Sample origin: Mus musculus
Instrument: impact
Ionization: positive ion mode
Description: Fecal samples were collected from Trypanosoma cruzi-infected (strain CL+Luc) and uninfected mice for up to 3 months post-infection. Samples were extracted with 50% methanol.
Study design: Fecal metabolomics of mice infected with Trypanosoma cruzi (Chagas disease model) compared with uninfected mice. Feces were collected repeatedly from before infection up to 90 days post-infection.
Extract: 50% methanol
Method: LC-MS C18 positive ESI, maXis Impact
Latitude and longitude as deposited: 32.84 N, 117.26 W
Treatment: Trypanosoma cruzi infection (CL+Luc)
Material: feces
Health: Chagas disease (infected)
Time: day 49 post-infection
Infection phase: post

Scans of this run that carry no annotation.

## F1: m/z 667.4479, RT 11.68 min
[117.095,45],[158.969,63],[226.954,127],[389.248,59],[409.269,104],[409.772,45],[431.275,61],[438.288,74],[438.792,52],[447.289,89],[467.309,142],[467.812,58],[468.298,49],[489.316,57],[496.331,100],[496.830,64],[505.328,55],[525.349,88],[525.853,69],[526.355,41],[533.345,72],[554.375,106],[554.873,53],[583.390,66],[583.893,44],[612.413,48],[612.918,47],[621.414,55],[667.445,1000]

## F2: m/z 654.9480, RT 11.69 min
[117.096,749],[175.137,653],[226.955,645],[381.240,474],[388.244,788],[409.271,578],[419.263,679],[424.277,650],[431.282,466],[447.295,516],[453.293,896],[453.794,500],[467.814,492],[475.309,596],[482.315,661],[482.811,464],[490.313,500],[496.330,497],[504.327,526],[504.828,443],[505.329,689],[511.340,531],[511.832,585],[518.342,531],[525.349,510],[540.353,663],[540.864,549],[547.365,544],[548.352,466],[555.363,871],[591.390,497],[651.430,534],[651.940,632],[652.430,1000],[652.685,995],[652.936,795]

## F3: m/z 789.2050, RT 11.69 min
[99.084,33],[117.095,40],[157.128,29],[175.138,43],[186.128,25],[380.246,36],[388.245,36],[389.250,28],[409.265,40],[417.267,42],[431.284,32],[438.292,33],[446.287,41],[446.783,33],[447.291,45],[467.309,47],[475.305,49],[475.809,37],[496.332,30],[504.328,39],[525.352,42],[533.349,31],[554.374,29],[562.370,32],[563.374,31],[579.369,25],[591.390,27],[621.417,36],[637.413,26],[679.460,37],[725.830,30],[737.499,25],[740.177,57],[740.504,63],[740.841,33],[789.205,1000]

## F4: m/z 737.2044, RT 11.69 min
[99.085,378],[117.096,737],[157.127,478],[175.136,512],[186.128,500],[373.238,677],[375.237,504],[380.248,581],[389.253,611],[402.259,684],[409.270,956],[409.769,389],[431.282,973],[433.276,758],[438.290,663],[438.793,416],[447.293,792],[460.302,1000],[467.308,765],[467.812,511],[489.321,810],[491.316,405],[496.330,911],[505.331,638],[518.344,725],[525.350,538],[547.362,679],[547.866,393],[549.354,447],[554.373,520],[563.374,635],[607.400,428],[621.419,596],[665.441,573],[679.459,755],[723.484,601]

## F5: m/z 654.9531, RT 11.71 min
[89.065,494],[99.086,918],[117.096,1000],[374.234,461],[375.236,484],[389.251,620],[402.263,471],[409.271,697],[409.773,536],[417.269,509],[424.272,893],[425.264,722],[432.775,452],[438.289,658],[447.286,486],[453.295,831],[453.793,479],[460.306,717],[467.312,717],[476.305,474],[482.320,640],[489.325,461],[505.333,481],[519.343,531],[525.846,452],[540.357,523],[547.372,454],[563.381,590],[591.395,494],[606.399,563],[623.403,528],[652.438,729],[652.688,690]

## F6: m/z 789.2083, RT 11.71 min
[117.096,30],[175.136,23],[233.179,22],[347.209,21],[388.247,29],[389.255,20],[405.247,23],[417.269,25],[438.292,34],[446.290,29],[447.294,34],[463.291,20],[467.314,27],[475.310,33],[475.812,21],[496.333,31],[504.334,62],[505.338,27],[511.339,21],[525.357,22],[533.353,37],[533.851,24],[547.370,22],[562.372,32],[563.378,26],[591.393,26],[621.418,24],[679.463,37],[725.502,26],[725.832,33],[726.172,21],[737.501,24],[740.171,34],[740.513,42],[740.843,44],[789.208,1000]

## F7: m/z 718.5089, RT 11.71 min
[87.050,246],[99.086,331],[115.081,309],[117.096,923],[157.109,293],[157.126,429],[175.138,794],[186.128,471],[233.179,466],[313.201,323],[331.211,304],[351.226,261],[371.244,297],[380.250,541],[389.254,721],[409.269,850],[409.769,354],[438.290,986],[438.792,320],[447.295,1000],[467.312,872],[467.813,401],[496.331,735],[496.833,313],[505.337,927],[525.352,552],[525.854,278],[554.374,364],[563.379,793],[583.397,432],[621.420,735],[622.421,254],[679.462,854],[714.977,754],[715.228,521],[715.478,271]

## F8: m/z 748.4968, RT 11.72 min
[117.096,19],[157.126,23],[226.955,25],[409.273,13],[438.282,19],[447.281,11],[518.343,12],[525.356,11],[547.354,11],[549.364,12],[554.374,16],[563.375,13],[679.457,11],[706.489,14],[709.468,14],[714.726,22],[725.499,1000],[725.590,13],[725.700,11],[725.833,949],[726.041,11],[726.169,668],[726.438,21],[726.503,332],[726.836,165],[727.176,46],[727.499,23],[737.507,12],[744.502,20],[744.844,125],[745.180,129],[745.511,117],[745.849,54],[746.180,40],[746.517,13],[748.502,18]

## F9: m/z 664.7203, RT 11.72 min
[117.096,497],[158.968,480],[226.957,909],[380.254,552],[409.272,545],[409.772,455],[417.267,535],[431.281,399],[438.291,1000],[438.792,675],[447.298,495],[467.313,727],[467.807,508],[496.330,730],[496.833,508],[505.332,601],[518.347,417],[525.355,867],[533.355,463],[554.375,678],[554.878,752],[563.380,476],[583.397,487],[585.377,412],[612.410,505],[612.919,552],[621.417,455],[644.929,476],[645.194,460],[645.429,544],[661.797,416]

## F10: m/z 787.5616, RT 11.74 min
[99.087,386],[117.096,1000],[157.126,457],[175.137,636],[186.130,324],[233.177,327],[380.247,356],[389.255,419],[409.273,431],[417.264,524],[438.289,662],[438.795,341],[446.286,653],[447.292,572],[467.317,471],[475.310,708],[496.332,610],[504.329,520],[505.337,423],[525.356,375],[525.856,337],[533.349,571],[533.855,342],[554.371,389],[562.372,435],[563.384,325],[591.392,390],[621.426,483],[679.462,466],[725.829,488],[737.507,546],[740.178,510],[740.508,667],[740.840,458],[753.511,348],[786.038,330]

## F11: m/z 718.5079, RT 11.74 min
[99.086,293],[117.096,885],[157.109,310],[157.127,376],[175.138,583],[186.128,331],[215.149,214],[233.178,322],[273.189,235],[313.202,294],[331.213,242],[351.229,301],[380.252,623],[389.255,808],[409.271,745],[409.773,277],[438.291,934],[438.792,282],[447.294,1000],[467.313,887],[467.817,304],[496.334,700],[496.838,268],[505.337,833],[525.355,422],[525.855,276],[554.376,450],[563.377,783],[583.395,237],[621.419,688],[622.426,250],[679.461,715],[714.732,225],[714.981,579],[715.228,452],[715.478,331]

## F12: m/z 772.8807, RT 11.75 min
[99.084,164],[115.081,157],[117.096,246],[157.127,201],[175.136,238],[226.956,291],[380.255,175],[389.251,190],[395.254,253],[409.267,167],[419.267,184],[424.273,254],[438.295,308],[447.295,219],[453.296,297],[467.307,247],[467.813,170],[482.316,248],[496.333,172],[505.336,229],[540.362,172],[563.375,174],[569.379,199],[593.391,157],[651.430,187],[679.461,190],[709.471,182],[725.500,745],[725.834,1000],[726.168,556],[726.508,207],[737.501,250],[767.517,217],[769.525,222],[769.861,291],[770.195,169]

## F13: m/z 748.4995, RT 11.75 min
[117.095,10],[226.956,20],[409.276,14],[431.277,11],[438.296,10],[460.299,12],[496.335,17],[540.359,12],[679.466,18],[703.724,21],[706.731,11],[714.732,12],[714.991,10],[725.303,12],[725.499,937],[725.738,23],[725.836,1000],[725.971,12],[726.084,17],[726.170,597],[726.291,12],[726.395,12],[726.505,346],[726.841,167],[727.173,69],[727.512,12],[729.500,13],[744.511,19],[744.842,159],[745.181,228],[745.516,201],[745.849,69],[746.179,50],[746.517,37],[748.500,16]

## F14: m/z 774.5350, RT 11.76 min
[99.088,24],[117.098,39],[157.127,33],[175.138,34],[233.179,28],[361.222,25],[366.232,27],[389.254,28],[395.258,27],[409.271,34],[419.267,30],[424.277,40],[438.292,41],[447.298,46],[453.297,43],[453.800,30],[467.313,42],[477.309,28],[482.319,47],[482.820,28],[496.336,29],[496.834,29],[505.340,23],[511.341,48],[525.357,30],[540.358,38],[569.381,37],[598.405,28],[621.421,27],[725.502,111],[725.837,106],[726.172,82],[726.509,42],[737.506,40],[767.516,33],[774.536,1000]

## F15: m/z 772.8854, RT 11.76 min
[99.086,262],[117.095,302],[157.125,245],[175.138,321],[186.129,268],[226.956,309],[233.179,338],[361.224,297],[389.255,272],[409.269,355],[419.266,296],[424.277,374],[438.290,409],[447.296,304],[453.296,487],[467.312,381],[467.817,251],[477.310,276],[482.318,330],[482.819,254],[496.335,259],[505.335,264],[511.339,468],[511.839,262],[540.360,380],[563.376,261],[593.393,302],[621.422,276],[679.463,278],[709.482,357],[725.505,1000],[725.841,970],[726.171,857],[726.504,512],[737.504,345],[769.866,279]

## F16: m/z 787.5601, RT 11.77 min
[87.050,477],[99.085,708],[117.096,564],[157.129,549],[175.138,771],[186.130,479],[313.203,414],[380.250,536],[388.249,471],[389.250,433],[405.251,424],[409.273,383],[438.292,694],[447.298,578],[467.312,632],[475.309,532],[496.335,431],[496.833,388],[504.333,1000],[504.836,440],[525.353,608],[533.350,492],[562.374,419],[563.381,778],[591.394,393],[591.893,428],[621.419,519],[637.417,421],[679.466,641],[695.458,417],[737.516,558],[740.174,409],[740.512,621],[753.498,422],[785.521,572],[786.027,431]

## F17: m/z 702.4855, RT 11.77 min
[87.050,220],[115.082,211],[117.097,418],[158.968,304],[175.138,259],[186.128,264],[226.956,1000],[409.266,225],[417.266,249],[438.297,279],[447.298,313],[461.291,213],[467.309,370],[497.336,208],[518.347,210],[525.356,191],[527.335,186],[548.861,187],[554.384,215],[563.370,270],[606.406,186],[621.411,308],[667.442,209],[679.457,342],[689.218,266],[698.965,384],[699.461,304],[699.971,535],[700.219,523],[700.474,657],[700.727,406],[702.487,493]

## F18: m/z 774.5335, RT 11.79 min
[99.085,27],[117.097,42],[175.138,27],[226.957,25],[380.255,26],[389.253,27],[395.256,28],[409.271,26],[419.264,33],[424.277,39],[438.292,43],[447.297,27],[453.299,48],[467.314,37],[477.308,22],[482.319,51],[496.333,25],[496.838,22],[505.337,28],[511.341,42],[511.841,22],[525.353,28],[540.364,34],[554.377,27],[569.379,22],[621.422,26],[651.433,26],[679.460,34],[709.478,23],[725.503,75],[725.833,95],[726.173,68],[726.504,30],[737.507,50],[767.512,32],[774.536,1000]

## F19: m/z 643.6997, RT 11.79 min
[117.096,328],[363.198,254],[389.261,254],[396.249,272],[403.260,345],[433.277,257],[447.293,469],[460.307,356],[461.294,307],[467.311,370],[468.317,246],[482.318,261],[489.318,291],[496.339,373],[504.336,248],[511.336,257],[511.838,277],[512.330,404],[540.360,294],[547.367,251],[554.379,313],[555.373,302],[563.383,249],[577.382,300],[583.397,353],[612.418,299],[640.418,1000],[640.916,734],[641.424,842],[641.933,373]

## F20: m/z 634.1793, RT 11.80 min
[81.037,22],[90.983,52],[158.969,125],[226.956,229],[374.239,25],[388.253,30],[395.265,24],[403.251,20],[419.268,34],[438.796,22],[447.294,37],[461.293,21],[490.332,39],[496.340,20],[511.345,34],[525.849,20],[533.353,26],[540.856,32],[548.360,25],[569.385,23],[583.396,31],[630.681,39],[630.928,56],[631.197,20],[631.411,100],[632.409,70],[634.181,1000]

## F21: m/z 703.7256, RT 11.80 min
[117.095,50],[158.968,52],[175.139,79],[226.956,270],[233.177,49],[380.250,65],[388.255,54],[410.261,45],[417.268,44],[419.265,53],[438.295,53],[446.290,46],[447.288,71],[463.292,48],[467.305,64],[496.334,53],[505.330,62],[511.339,57],[519.830,47],[526.360,47],[533.351,51],[541.356,50],[548.352,46],[554.380,73],[555.361,58],[563.368,51],[598.411,48],[612.427,60],[621.412,64],[667.454,46],[700.228,84],[700.469,83],[700.724,45],[701.487,63],[703.725,1000]

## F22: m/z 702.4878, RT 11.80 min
[117.096,409],[144.082,196],[158.969,375],[175.138,324],[186.132,258],[226.956,1000],[233.183,205],[362.935,196],[389.254,223],[409.270,284],[417.269,219],[438.292,316],[446.296,200],[447.295,227],[467.314,343],[490.825,190],[496.339,224],[518.342,246],[569.383,192],[577.376,294],[577.889,197],[583.400,211],[584.397,231],[585.370,220],[681.963,286],[682.215,252],[698.957,377],[699.469,694],[699.979,431],[700.225,650],[700.483,426],[700.719,280],[702.484,532]

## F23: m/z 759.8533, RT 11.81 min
[99.084,32],[117.096,52],[157.126,33],[175.135,39],[215.150,35],[351.226,30],[371.244,28],[373.235,28],[380.249,28],[389.250,32],[402.262,40],[409.270,26],[431.279,38],[433.278,42],[438.290,45],[447.290,33],[460.303,44],[467.313,45],[489.322,46],[491.318,29],[496.333,40],[518.342,44],[525.349,37],[547.363,37],[563.373,28],[621.413,40],[665.444,31],[679.453,42],[737.501,34],[740.171,79],[740.507,84],[740.843,59],[741.177,30],[756.499,25],[756.998,42],[759.853,1000]

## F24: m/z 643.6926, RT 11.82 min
[117.095,201],[175.134,209],[186.127,191],[380.247,292],[389.254,238],[409.265,449],[409.768,206],[421.242,249],[431.279,226],[438.291,254],[447.286,200],[454.283,365],[460.301,257],[483.310,352],[489.322,384],[490.313,225],[496.327,555],[496.842,272],[511.337,223],[525.353,257],[526.344,206],[541.346,228],[554.376,265],[570.369,286],[628.409,191],[640.411,758],[640.912,1000],[641.429,547]

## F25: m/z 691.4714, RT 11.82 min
[115.081,202],[117.096,217],[133.091,234],[175.137,330],[186.128,217],[226.955,245],[233.175,185],[371.240,237],[409.264,194],[416.259,182],[439.284,186],[454.288,186],[468.296,185],[475.306,262],[482.315,205],[504.323,274],[505.330,257],[512.822,205],[519.331,198],[525.354,211],[526.341,190],[554.373,278],[554.868,190],[563.358,227],[570.378,184],[583.384,190],[591.390,194],[606.398,182],[656.195,185],[670.947,233],[688.961,536],[689.209,864],[689.452,1000],[689.705,454],[689.961,304],[691.464,406]

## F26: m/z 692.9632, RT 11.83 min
[117.095,82],[133.092,54],[226.953,81],[389.243,55],[395.250,61],[403.255,47],[410.261,51],[417.261,55],[424.268,52],[425.260,55],[432.272,46],[438.279,60],[447.289,55],[454.285,56],[461.298,73],[468.300,48],[475.308,51],[511.338,51],[519.331,60],[533.347,60],[555.364,65],[563.372,55],[576.384,50],[577.381,51],[592.390,48],[598.393,57],[612.406,46],[613.903,63],[656.439,62],[689.455,112],[689.715,95],[691.462,108],[692.962,1000]

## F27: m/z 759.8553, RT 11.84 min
[117.096,54],[157.126,24],[175.136,36],[186.129,33],[380.248,40],[389.252,29],[402.258,36],[409.267,51],[409.769,27],[431.280,59],[438.292,45],[438.792,25],[447.296,32],[460.304,49],[467.310,54],[467.806,24],[489.324,39],[489.828,25],[496.331,41],[505.336,29],[518.341,46],[518.841,24],[525.350,27],[547.366,46],[549.358,24],[554.372,25],[621.416,39],[665.446,29],[679.453,27],[723.489,25],[737.498,43],[740.171,41],[740.510,39],[756.492,27],[756.999,25],[759.855,1000]

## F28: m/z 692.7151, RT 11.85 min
[99.083,40],[117.097,57],[133.090,43],[144.081,40],[175.138,50],[226.955,71],[374.233,66],[388.250,52],[389.249,40],[391.233,40],[417.270,42],[432.270,46],[438.280,40],[447.290,39],[482.315,45],[490.312,42],[496.834,42],[497.324,45],[505.328,46],[526.354,67],[540.359,63],[541.344,43],[548.351,51],[554.367,40],[583.395,44],[584.385,49],[598.397,44],[606.400,39],[621.411,47],[678.454,49],[689.216,72],[689.451,109],[689.702,39],[692.714,1000]

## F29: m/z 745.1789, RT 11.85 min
[87.049,39],[99.086,38],[115.080,30],[117.096,45],[175.135,36],[186.127,37],[371.243,29],[380.244,51],[389.252,47],[409.270,108],[409.769,35],[438.291,60],[438.789,32],[447.295,60],[467.311,106],[467.815,41],[496.332,62],[496.831,38],[505.333,51],[525.356,64],[554.375,50],[563.377,34],[612.424,29],[621.417,49],[679.458,49],[725.498,525],[725.831,541],[726.167,317],[726.502,143],[726.833,48],[737.500,73],[738.503,33],[741.508,63],[741.848,31],[743.250,30],[745.179,1000]

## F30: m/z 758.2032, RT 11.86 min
[99.086,448],[117.096,1000],[157.127,330],[175.137,443],[186.128,462],[373.239,359],[389.254,734],[402.261,530],[409.270,568],[431.280,641],[433.279,342],[438.289,726],[438.788,358],[447.293,618],[460.302,565],[467.311,669],[467.813,350],[489.322,740],[491.320,498],[496.332,596],[505.332,483],[518.340,531],[525.357,395],[547.367,470],[549.363,398],[554.371,387],[563.375,343],[607.404,349],[665.445,472],[679.461,393],[723.482,545],[737.496,490],[740.174,424],[740.512,450],[755.184,502],[756.503,564]

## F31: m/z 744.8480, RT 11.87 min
[87.050,53],[117.096,73],[157.127,34],[175.138,39],[186.129,34],[233.180,31],[313.203,31],[380.251,68],[389.253,65],[409.269,81],[409.773,44],[438.291,104],[438.795,54],[447.293,78],[467.314,120],[467.813,38],[496.335,61],[496.838,53],[505.337,65],[525.356,74],[525.858,53],[554.374,54],[563.380,57],[583.897,34],[621.422,50],[679.464,66],[725.502,287],[725.836,328],[726.173,202],[726.506,88],[726.840,40],[737.504,64],[738.508,35],[741.182,88],[741.514,65],[744.849,1000]

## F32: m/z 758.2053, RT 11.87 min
[99.087,348],[117.096,1000],[157.126,500],[175.138,622],[233.179,415],[373.239,341],[375.239,338],[402.265,492],[409.268,540],[431.284,638],[431.785,340],[433.279,470],[438.294,726],[438.791,352],[447.291,395],[460.306,889],[467.311,611],[467.819,397],[489.323,791],[491.323,447],[496.334,652],[505.336,448],[518.347,420],[525.352,458],[547.368,483],[549.362,348],[554.379,382],[563.379,422],[576.388,377],[621.429,384],[665.448,403],[679.461,600],[723.485,457],[737.503,542],[755.518,459],[756.490,415]

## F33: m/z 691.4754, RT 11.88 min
[99.086,503],[117.096,622],[175.139,380],[226.955,754],[380.247,402],[389.249,443],[409.269,579],[431.286,577],[435.286,367],[447.283,507],[460.306,410],[461.300,423],[467.815,395],[496.327,402],[505.330,380],[519.341,423],[525.353,592],[533.346,432],[534.345,397],[540.356,378],[554.871,363],[563.367,356],[577.379,473],[583.398,419],[621.413,419],[670.955,471],[679.465,510],[688.471,421],[688.965,700],[689.207,596],[689.461,942],[689.717,382],[691.479,1000]

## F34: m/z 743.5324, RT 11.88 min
[87.050,74],[117.096,164],[157.125,85],[175.138,112],[186.130,86],[215.151,96],[233.181,66],[313.202,66],[380.248,112],[389.254,138],[409.270,155],[438.290,201],[438.792,106],[447.296,182],[467.313,212],[467.816,109],[496.334,190],[496.835,93],[505.336,149],[525.352,175],[525.853,94],[554.376,158],[563.380,104],[621.421,134],[679.464,189],[725.501,495],[725.837,598],[726.171,257],[737.505,176],[738.501,75],[740.177,582],[740.243,132],[740.512,1000],[740.846,600],[741.181,287],[741.511,103]

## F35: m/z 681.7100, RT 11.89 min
[133.091,43],[157.127,38],[226.956,28],[410.261,45],[417.269,55],[432.269,28],[438.286,39],[439.279,42],[446.290,37],[453.292,37],[468.306,32],[475.307,32],[482.820,28],[497.321,32],[504.336,41],[519.328,34],[526.852,29],[533.353,36],[547.367,28],[555.365,30],[562.374,45],[591.396,45],[621.421,40],[635.420,32],[667.204,28],[671.954,28],[678.209,85],[678.453,92],[678.713,69],[678.949,34],[679.447,35],[681.710,1000]

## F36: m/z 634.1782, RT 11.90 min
[90.982,33],[117.097,21],[158.968,77],[226.956,185],[319.179,23],[380.248,20],[409.270,31],[431.278,33],[432.273,33],[438.290,42],[460.809,22],[461.302,20],[467.314,46],[467.811,23],[490.315,20],[490.817,20],[496.333,20],[496.831,21],[497.325,22],[505.334,22],[519.333,35],[525.353,33],[554.377,24],[563.379,23],[577.376,21],[606.404,24],[609.381,19],[631.402,56],[632.420,23],[634.177,1000]

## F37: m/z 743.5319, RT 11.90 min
[117.096,271],[175.138,168],[186.129,145],[233.176,128],[351.228,116],[380.249,216],[389.252,212],[409.271,321],[409.771,118],[438.291,322],[438.792,176],[447.296,274],[467.310,392],[467.814,219],[496.333,378],[496.838,178],[505.336,252],[525.353,281],[525.853,141],[554.376,189],[554.875,125],[563.377,252],[583.395,181],[621.420,241],[679.461,224],[725.500,452],[725.834,469],[726.169,294],[737.502,265],[739.992,123],[740.174,399],[740.253,161],[740.509,1000],[740.845,517],[741.179,343],[741.512,152]

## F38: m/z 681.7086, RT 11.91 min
[133.092,26],[175.136,25],[367.230,28],[388.244,35],[403.237,25],[405.245,29],[424.274,33],[432.281,31],[438.291,28],[446.289,35],[453.294,30],[454.289,26],[467.809,31],[475.307,28],[504.329,33],[505.326,26],[511.338,27],[519.337,36],[526.344,26],[533.350,39],[540.354,27],[555.368,50],[562.372,26],[577.384,30],[591.393,39],[620.402,34],[642.434,25],[666.206,39],[667.429,37],[678.209,71],[678.415,44],[678.457,107],[678.709,37],[679.453,38],[681.708,1000]

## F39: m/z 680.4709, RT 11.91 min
[115.083,144],[117.096,262],[133.091,178],[175.139,164],[381.239,167],[389.249,155],[391.231,175],[393.210,151],[396.238,165],[409.267,162],[410.260,158],[417.264,182],[424.278,175],[439.275,155],[446.287,209],[453.297,198],[460.299,165],[468.309,163],[505.336,173],[511.334,144],[555.362,177],[577.385,150],[591.388,146],[606.396,204],[635.417,205],[667.436,175],[677.216,250],[677.409,1000],[677.464,366],[677.702,327],[677.960,412],[678.208,515],[678.454,486],[678.708,264],[680.469,148]

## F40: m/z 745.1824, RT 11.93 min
[99.086,20],[117.096,42],[157.109,21],[157.126,25],[175.138,28],[186.128,24],[313.202,21],[331.210,20],[351.229,26],[380.249,55],[380.752,26],[389.254,50],[409.270,60],[409.774,23],[438.291,76],[438.794,34],[447.294,54],[467.314,78],[467.815,36],[496.333,54],[496.837,45],[505.335,49],[525.355,63],[525.857,27],[554.374,42],[554.874,23],[563.378,46],[583.396,31],[621.421,40],[679.463,54],[725.500,69],[725.836,68],[726.168,46],[737.502,60],[738.504,20],[745.183,1000]
